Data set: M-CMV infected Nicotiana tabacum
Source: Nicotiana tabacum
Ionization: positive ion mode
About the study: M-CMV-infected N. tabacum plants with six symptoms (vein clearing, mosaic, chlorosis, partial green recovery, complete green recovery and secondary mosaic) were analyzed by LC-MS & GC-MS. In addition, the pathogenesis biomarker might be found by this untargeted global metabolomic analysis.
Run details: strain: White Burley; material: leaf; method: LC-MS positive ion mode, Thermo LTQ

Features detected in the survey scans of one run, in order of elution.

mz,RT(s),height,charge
636.8,270,1.1e4,-
713.6,270,1.0e4,-
258.2,270,2.5e4,-
176.1,270,9.0e3,-
291.2,271,5.4e4,1
157.1,271,2.8e4,-
859.6,271,2.0e4,1
893.4,271,2.0e4,-
313.3,271,1.9e4,-
323.2,271,1.9e4,-
273.3,271,1.4e4,-
547.6,271,1.3e4,-
422.3,271,1.0e4,-
349.3,271,9.3e3,-
347.4,271,5.0e4,-
325.3,271,3.7e4,-
372.4,271,2.6e4,-
854.4,271,2.2e4,1
348.3,271,2.2e4,-
546.5,271,1.6e4,-
314.2,271,1.0e4,-
537.8,271,9.7e3,-
739.6,271,9.4e3,-
293.3,272,3.9e4,-
399.4,272,3.3e4,-
523.4,272,2.7e4,-
524.4,272,2.2e4,-
393.4,272,1.9e4,-
220.1,272,1.7e4,-
525.4,272,1.5e4,-
918.1,272,2.7e4,-
467.3,272,1.1e4,-
727.5,272,9.0e3,-
425.4,273,4.9e4,1
230.2,273,4.7e4,-
574.2,273,2.2e4,1
402.4,273,1.6e4,-
252.2,273,1.6e4,-
320.3,273,1.0e4,-
699.5,273,9.7e3,-
